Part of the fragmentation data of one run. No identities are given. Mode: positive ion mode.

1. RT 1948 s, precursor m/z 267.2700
Ion m/z,Relative
67.077,0.06
97.136,1.00
97.879,0.03
111.149,0.49
137.163,0.56
139.047,0.07
140.994,0.05
155.186,0.04
171.208,0.03
193.171,0.21
194.012,0.05
195.217,0.05
210.265,0.12
225.276,0.03

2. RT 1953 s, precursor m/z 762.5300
Ion m/z,Relative
184.153,0.41
185.118,0.10
577.714,0.87
578.502,0.03
608.653,0.05
619.887,0.10
620.614,0.06
621.793,0.06
649.788,0.04
726.724,0.10
728.769,0.22
744.748,1.00
745.906,0.03

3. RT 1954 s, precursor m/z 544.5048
Ion m/z,Relative
169.070,0.06
294.295,0.06
406.481,0.30
407.318,0.06
433.448,0.71
460.667,0.07
463.442,0.08
481.679,0.16
486.557,0.09
487.890,0.11
488.586,0.21
498.949,0.08
508.584,0.26
509.544,0.15
525.800,0.20
526.669,1.00
527.551,0.37
528.718,0.07

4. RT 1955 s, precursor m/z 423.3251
Ion m/z,Relative
113.139,0.32
127.060,0.42
135.044,0.06
139.174,0.17
140.154,0.07
181.173,0.05
193.220,0.08
209.255,0.07
237.286,0.06
301.377,0.08
311.310,0.07
366.673,0.19
381.448,0.23
382.414,1.00
415.055,0.06

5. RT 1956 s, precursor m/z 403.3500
Ion m/z,Relative
175.297,0.04
176.294,0.03
240.433,0.02
248.409,0.02
254.438,0.04
258.386,0.04
272.458,0.04
276.440,0.03
342.551,0.03
356.602,0.06
366.559,0.63
367.562,0.07
384.561,1.00
385.489,0.09

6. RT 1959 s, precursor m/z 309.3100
Ion m/z,Relative
85.121,0.12
95.120,0.49
111.117,0.32
113.118,0.07
123.146,0.45
137.149,0.38
139.133,0.09
140.984,0.07
151.156,0.38
155.205,0.05
165.161,0.36
183.215,0.08
193.222,0.20
239.252,1.00
240.044,0.11
252.306,0.06
253.235,0.09
281.349,0.05

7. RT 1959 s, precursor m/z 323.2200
Ion m/z,Relative
109.114,0.14
111.153,0.10
123.149,0.11
125.166,0.10
137.142,0.11
139.153,0.03
141.175,0.03
152.866,0.04
155.184,0.06
197.183,0.07
238.097,0.02
287.326,0.15
305.367,1.00
306.378,0.08

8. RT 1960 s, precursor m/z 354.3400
Ion m/z,Relative
97.120,0.08
98.110,0.08
103.127,1.00
111.131,0.09
116.149,0.09
121.154,0.05
123.155,0.09
175.104,0.54
282.322,0.17
299.268,0.32
313.143,0.22
324.120,0.06
337.411,0.71

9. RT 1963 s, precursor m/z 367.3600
Ion m/z,Relative
123.166,0.65
125.154,0.38
137.149,0.30
241.283,1.00
321.365,0.37
335.669,0.42

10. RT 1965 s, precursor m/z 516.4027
Ion m/z,Relative
345.356,0.07
372.356,0.04
375.997,0.04
404.453,0.33
440.521,0.04
442.425,0.10
456.482,0.10
457.505,0.05
460.437,0.50
470.686,0.07
471.499,0.86
472.526,0.08
480.721,0.08
481.667,0.08
497.721,0.32
498.572,1.00
499.514,0.27
507.395,0.05

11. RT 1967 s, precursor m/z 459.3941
Ion m/z,Relative
91.054,0.26
95.085,0.02
109.101,0.04
121.101,0.02
123.116,0.03
132.138,0.02
134.001,0.02
137.046,0.05
149.059,0.03
175.028,0.05
212.237,0.52
213.240,0.06
339.324,0.03
347.142,0.02
366.409,1.00
367.412,0.25
403.201,0.04

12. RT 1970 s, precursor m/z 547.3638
Ion m/z,Relative
406.499,0.08
407.467,0.09
432.522,0.04
435.491,0.08
444.720,0.04
488.581,0.07
490.679,0.12
491.477,0.23
501.692,0.06
502.588,0.05
503.659,0.07
510.781,0.04
511.623,0.11
514.718,0.16
515.583,0.24
528.657,0.32
529.600,1.00
530.589,0.19

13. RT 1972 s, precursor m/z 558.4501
Ion m/z,Relative
445.521,0.09
446.535,0.13
468.559,0.12
473.469,0.06
494.953,0.05
497.452,0.08
498.459,0.12
500.522,0.25
502.515,0.29
513.523,0.14
514.668,0.06
522.275,0.09
523.575,0.12
526.568,0.09
539.608,0.28
540.600,1.00
541.582,0.57
549.397,0.09

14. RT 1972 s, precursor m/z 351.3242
Ion m/z,Relative
95.085,0.61
97.101,0.54
99.080,0.14
107.085,0.15
109.101,1.00
111.117,0.52
113.060,0.54
123.117,0.86
126.091,0.26
137.096,0.24
137.132,0.48
149.132,0.15
151.147,0.34
155.106,0.42
165.163,0.31
183.137,0.14
275.273,0.16
333.315,0.25

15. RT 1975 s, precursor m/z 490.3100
Ion m/z,Relative
252.166,0.03
287.164,0.03
321.124,0.06
322.127,0.07
377.187,0.36
378.190,1.00
433.250,0.10
434.253,0.55
490.313,0.09

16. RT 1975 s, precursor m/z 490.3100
Ion m/z,Relative
377.295,0.04
378.332,0.08
433.381,0.21
434.388,1.00
435.018,0.06
473.513,0.23

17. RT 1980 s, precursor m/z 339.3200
Ion m/z,Relative
97.137,1.00
111.125,0.62
123.151,0.87
125.160,0.48
135.151,0.63
171.221,0.30
197.243,0.34
213.185,0.39
279.336,0.62

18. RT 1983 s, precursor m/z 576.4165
Ion m/z,Relative
448.516,0.20
463.547,0.23
489.528,0.67
513.652,0.12
515.675,0.12
516.616,0.18
517.699,0.22
518.802,0.32
519.789,0.59
520.697,0.25
530.487,0.13
531.567,0.30
533.773,0.11
539.636,0.17
544.758,0.12
557.704,0.73
558.661,1.00
559.572,0.33

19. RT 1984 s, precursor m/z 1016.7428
Ion m/z,Relative
227.265,1.00
227.877,0.14
271.304,0.07
359.425,0.08
773.736,0.02
998.964,0.03
1000.024,0.12

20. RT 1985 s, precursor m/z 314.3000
Ion m/z,Relative
70.008,0.71
86.079,0.29
101.093,0.56
104.078,0.43
109.116,0.34
140.097,0.33
167.948,0.60
184.127,0.37
202.186,0.81
205.096,0.63
258.169,0.33
267.745,0.33
269.948,0.87
271.794,1.00
282.754,0.30
284.836,0.39
293.872,0.69

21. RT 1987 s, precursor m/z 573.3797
Ion m/z,Relative
287.352,0.50
288.349,0.13
461.258,0.18
498.832,0.08
512.780,0.09
513.543,0.14
515.577,0.46
516.535,0.11
517.593,0.30
525.638,0.11
526.725,0.12
527.683,0.14
528.595,0.13
537.669,0.12
541.662,0.09
554.625,0.55
555.636,1.00
556.556,0.12

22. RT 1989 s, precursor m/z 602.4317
Ion m/z,Relative
488.680,0.06
490.481,0.10
503.658,0.07
515.470,1.00
526.668,0.04
538.513,0.05
539.561,0.07
542.552,0.04
543.708,0.08
544.631,0.09
545.856,0.11
546.624,0.11
557.629,0.08
566.890,0.05
583.696,0.22
584.679,0.47
585.644,0.19
593.859,0.05

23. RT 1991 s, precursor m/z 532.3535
Ion m/z,Relative
361.437,0.13
371.297,0.09
420.478,0.18
445.525,0.09
447.537,0.10
469.665,0.18
472.497,0.26
473.714,0.11
474.730,0.16
476.490,1.00
485.730,0.13
487.681,0.22
488.715,0.13
489.581,0.33
496.743,0.21
497.661,0.15
513.788,0.21
515.571,0.52

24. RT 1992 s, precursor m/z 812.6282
Ion m/z,Relative
95.085,0.03
110.021,0.04
120.966,0.20
146.981,0.03
164.007,0.02
184.073,0.47
207.997,1.00
298.346,0.13
434.324,0.02
441.236,0.02
569.386,0.03
588.444,0.17
605.549,0.21
627.531,0.12
629.468,0.05
667.348,0.03
700.570,0.05

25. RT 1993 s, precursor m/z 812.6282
Ion m/z,Relative
208.033,0.11
299.075,0.03
459.504,0.06
515.455,1.00
588.676,0.04
605.819,0.09
627.731,0.17
671.811,0.05
700.744,0.12
710.604,0.03
714.898,0.04
725.658,0.12
753.771,0.12
754.767,0.04
769.691,0.06
778.872,0.04
794.802,0.15
795.773,0.03

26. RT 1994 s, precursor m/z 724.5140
Ion m/z,Relative
199.225,0.06
210.264,1.00
211.059,0.05
255.304,0.02
625.755,0.06
626.789,0.06
630.751,0.29
663.843,0.03
664.763,0.03
666.874,0.02
705.908,0.04
706.755,0.08
707.702,0.03

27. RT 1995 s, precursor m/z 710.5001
Ion m/z,Relative
195.089,0.18
196.213,1.00
569.612,0.06
649.767,0.02
650.637,0.03
651.620,0.02
674.950,0.04
691.815,0.04
692.720,0.08

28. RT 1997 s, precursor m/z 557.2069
Ion m/z,Relative
340.209,0.10
444.730,0.03
499.656,0.02
500.612,0.07
501.537,0.08
511.395,0.03
538.801,0.13
540.218,1.00
541.154,0.02

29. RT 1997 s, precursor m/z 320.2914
Ion m/z,Relative
97.133,0.21
152.043,0.16
158.200,0.16
166.971,0.13
175.201,0.44
178.211,0.20
191.051,0.14
234.287,0.21
235.299,0.56
248.314,0.15
259.279,0.15
261.320,0.21
263.243,0.46
265.180,1.00
279.311,0.18
288.334,0.17
303.248,0.74
303.985,0.21

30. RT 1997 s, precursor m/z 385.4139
Ion m/z,Relative
149.059,0.02
188.083,0.06
189.091,0.23
217.122,1.00
270.315,0.06
271.319,0.02
323.331,0.04
329.129,0.02
366.373,0.03
367.349,0.03
367.362,0.03

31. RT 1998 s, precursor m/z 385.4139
Ion m/z,Relative
189.017,0.11
217.200,1.00
218.040,0.08
245.213,0.03
299.169,0.03
301.371,0.04
315.366,0.03
329.204,0.08

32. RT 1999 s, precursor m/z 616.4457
Ion m/z,Relative
476.667,0.35
502.686,0.14
514.750,0.09
515.558,0.52
516.542,0.41
517.574,1.00
518.717,0.18
529.523,0.41
541.681,0.12
558.707,0.22
559.701,0.10
560.739,0.12
570.783,0.09
571.641,0.23
580.932,0.12
597.669,0.16
598.635,0.49
599.617,0.27

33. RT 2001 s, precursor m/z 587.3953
Ion m/z,Relative
475.542,0.07
485.572,0.11
513.506,0.11
515.574,0.53
516.338,0.08
524.677,0.09
527.425,0.18
528.714,0.10
529.487,0.42
530.373,0.07
531.546,0.45
542.025,0.15
543.612,0.08
551.533,0.12
555.637,0.07
568.905,0.43
569.651,1.00
570.732,0.11

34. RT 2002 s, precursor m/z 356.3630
Ion m/z,Relative
135.081,0.06
149.159,0.05
175.179,0.06
189.240,0.08
203.167,0.19
217.204,0.18
231.274,0.42
245.275,0.11
273.296,0.77
287.350,0.05
295.267,0.04
297.264,0.06
298.295,0.04
299.302,0.04
301.316,0.69
315.343,0.05
339.416,1.00
340.357,0.17

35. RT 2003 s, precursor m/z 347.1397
Ion m/z,Relative
135.080,0.03
149.059,0.03
157.004,0.02
197.036,0.37
215.046,0.07
291.077,1.00
347.140,0.22

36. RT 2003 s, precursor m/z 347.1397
Ion m/z,Relative
123.076,0.02
135.118,0.03
149.181,0.02
151.159,0.02
163.204,0.03
179.138,0.02
197.208,0.03
218.263,0.03
291.189,1.00
291.800,0.13

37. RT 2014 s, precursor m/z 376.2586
Ion m/z,Relative
123.135,0.17
165.161,0.12
179.131,0.03
207.177,0.08
218.223,0.04
221.203,0.04
235.278,0.06
250.286,0.05
264.321,0.04
293.273,0.35
302.374,0.17
306.270,0.05
316.359,0.07
317.386,0.05
330.758,0.04
357.442,0.33
358.422,1.00
359.432,0.26

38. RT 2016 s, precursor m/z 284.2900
Ion m/z,Relative
84.899,0.28
109.142,0.38
142.132,0.27
149.144,0.36
152.155,0.35
158.171,0.62
167.037,0.39
180.205,0.32
191.243,0.35
209.830,0.54
231.845,0.30
248.310,1.00

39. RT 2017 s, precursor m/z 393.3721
Ion m/z,Relative
111.144,0.04
123.151,0.08
136.155,0.06
137.144,0.07
149.088,0.05
165.212,0.08
179.158,0.04
207.213,0.04
239.294,0.04
249.275,0.05
253.314,0.03
267.308,0.04
281.350,0.09
291.361,0.04
309.360,0.05
336.390,0.04
375.459,1.00
376.392,0.77

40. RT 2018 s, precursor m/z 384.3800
Ion m/z,Relative
103.100,0.55
128.172,0.18
163.081,0.23
175.200,1.00
189.159,0.16
266.319,0.21
268.294,0.21
271.294,0.19
282.279,0.55
297.308,0.23
325.367,0.46
327.281,0.31
336.770,0.20
340.417,0.67
348.665,0.18
350.690,0.52
353.673,0.22
357.286,0.17

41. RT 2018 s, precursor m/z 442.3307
Ion m/z,Relative
369.378,0.22
379.398,0.03
384.427,0.02
386.447,0.04
406.474,0.02
423.412,0.03
425.441,1.00
426.190,0.02

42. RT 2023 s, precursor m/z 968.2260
Ion m/z,Relative
340.150,0.07
593.097,0.02
594.379,1.00
595.009,0.06
612.325,0.11
949.942,0.03
951.120,0.07
951.954,0.07

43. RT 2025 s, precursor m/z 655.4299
Ion m/z,Relative
106.918,0.06
122.101,0.05
123.041,0.07
139.073,0.09
140.144,0.08
181.083,0.11
255.119,0.06
286.310,0.24
298.310,0.17
311.293,0.09
316.266,0.07
328.320,1.00
370.398,0.13
405.726,0.05
455.462,0.06
554.707,0.05
595.493,0.07
599.321,0.09

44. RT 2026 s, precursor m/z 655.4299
Ion m/z,Relative
427.422,0.09
523.595,0.16
535.606,0.09
543.686,0.13
567.587,0.07
581.610,0.08
592.747,0.09
595.704,0.32
596.567,0.13
597.692,0.30
599.416,0.45
609.642,0.07
610.631,0.13
611.717,0.09
623.795,0.09
636.833,0.33
637.692,1.00
638.714,0.30

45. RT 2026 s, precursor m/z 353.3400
Ion m/z,Relative
95.085,0.34
97.101,0.36
107.085,0.11
109.101,0.62
111.117,0.29
121.101,0.17
123.116,0.37
125.096,0.16
125.132,0.10
135.116,0.12
137.132,0.20
149.132,0.32
151.148,0.24
163.148,0.13
191.179,0.15
297.184,0.17
335.332,0.11
353.336,1.00

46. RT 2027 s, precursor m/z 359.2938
Ion m/z,Relative
135.072,0.10
149.121,0.32
163.175,0.11
175.176,0.07
189.219,0.07
191.224,0.43
201.192,0.54
205.200,0.08
215.204,1.00
217.250,0.07
219.201,0.11
233.255,0.16
257.263,0.10
259.323,0.10
274.297,0.13
275.306,0.18
303.332,0.12
341.405,0.94

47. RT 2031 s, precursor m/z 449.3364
Ion m/z,Relative
123.147,0.24
151.185,0.31
179.228,0.14
228.258,0.13
233.282,0.18
247.267,0.56
309.293,0.14
327.355,0.18
337.362,0.20
365.420,0.15
376.435,0.17
393.418,0.73
403.495,0.35
405.674,0.18
413.472,0.72
419.473,0.30
421.507,1.00
432.902,0.32

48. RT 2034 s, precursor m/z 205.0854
Ion m/z,Relative
125.122,0.05
135.181,1.00
146.925,0.05
149.176,0.71
161.958,0.06
164.075,0.11
170.012,0.03
187.207,0.41
188.151,0.14

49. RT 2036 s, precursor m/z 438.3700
Ion m/z,Relative
95.047,0.09
109.148,0.11
122.990,0.15
297.355,0.09
311.333,0.10
326.403,0.10
338.375,0.18
345.250,0.10
348.729,0.09
352.670,0.12
362.717,0.08
377.669,0.12
381.470,0.34
382.445,1.00
408.678,0.14

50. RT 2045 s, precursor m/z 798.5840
Ion m/z,Relative
184.208,0.13
390.433,0.17
409.455,0.23
532.431,0.13
613.707,0.30
650.736,0.08
657.834,0.25
686.878,0.37
711.792,0.10
738.963,0.09
739.844,0.25
740.782,0.12
746.839,0.10
755.867,0.07
762.813,0.18
764.799,0.23
780.788,1.00
781.794,0.13

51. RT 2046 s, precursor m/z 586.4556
Ion m/z,Relative
441.469,0.04
474.456,0.09
498.595,0.06
499.666,0.10
501.490,0.08
523.529,0.09
526.714,0.08
528.617,0.16
529.518,0.08
530.450,0.45
531.268,0.05
540.600,0.07
541.594,0.09
542.516,0.06
550.864,0.07
567.777,0.06
568.587,1.00
569.560,0.27

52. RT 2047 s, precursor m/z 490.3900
Ion m/z,Relative
273.245,0.19
305.288,0.07
329.340,0.05
391.435,0.07
432.672,0.03
454.760,0.02
455.528,0.06
471.681,0.07
472.692,0.23
473.563,1.00
474.405,0.03

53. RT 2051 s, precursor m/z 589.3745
Ion m/z,Relative
449.552,0.10
500.833,0.08
504.724,0.10
515.795,0.19
526.688,0.24
527.628,0.09
528.666,0.10
529.658,0.39
530.641,0.61
531.645,0.31
532.862,0.22
533.609,0.26
543.711,0.08
544.551,0.19
557.771,0.14
570.766,0.33
571.685,1.00
572.694,0.13

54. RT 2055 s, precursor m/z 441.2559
Ion m/z,Relative
315.353,0.06
329.371,0.03
339.418,0.03
355.722,0.02
385.441,1.00

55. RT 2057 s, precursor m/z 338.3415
Ion m/z,Relative
100.139,0.38
125.157,0.54
139.167,0.22
172.115,0.26
184.208,1.00
240.958,0.50
254.979,0.21
269.123,0.41
322.080,0.31

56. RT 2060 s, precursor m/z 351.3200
Ion m/z,Relative
95.110,0.36
111.136,0.44
123.109,0.76
137.136,0.73
141.137,0.27
151.200,0.70
155.109,0.31
165.185,0.86
179.220,0.56
183.146,0.42
193.242,0.56
197.243,0.48
207.246,0.88
211.231,0.45
225.286,0.75
267.328,1.00
295.361,0.98
334.279,0.29

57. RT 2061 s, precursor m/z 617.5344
Ion m/z,Relative
140.143,0.03
292.202,0.02
363.171,0.02
530.430,1.00

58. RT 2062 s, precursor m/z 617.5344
Ion m/z,Relative
419.421,0.02
475.526,0.04
503.693,0.03
505.615,0.07
518.569,0.03
530.652,1.00
531.527,0.04
554.645,0.02
557.507,0.04
559.652,0.07
561.410,0.11
571.818,0.03
572.729,0.03
581.478,0.04
585.627,0.02
598.772,0.03
599.709,0.29
600.647,0.07

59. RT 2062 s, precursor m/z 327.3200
Ion m/z,Relative
108.940,0.36
117.938,0.36
132.840,0.36
135.081,0.48
137.024,0.51
146.076,0.39
167.083,0.41
181.808,0.38
214.019,0.36
229.235,1.00
254.315,0.46
316.073,0.34

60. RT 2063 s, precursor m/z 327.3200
Ion m/z,Relative
123.157,0.37
133.107,0.09
146.069,0.07
148.962,0.06
172.202,0.13
198.246,0.40
205.214,0.10
231.013,0.09
242.766,0.10
267.178,0.09
269.209,0.58
269.848,0.06
272.307,0.13
310.319,1.00
311.021,0.10

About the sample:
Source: Homo sapiens
Instrument: LTQ Orbitrap Velos
This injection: method: lipidomics LC-MS/MS positive mode, HSS T3 column, LTQ Orbitrap Velos; material: primary human airway epithelial cells; time: 0 h; treatment: mock infection
Title: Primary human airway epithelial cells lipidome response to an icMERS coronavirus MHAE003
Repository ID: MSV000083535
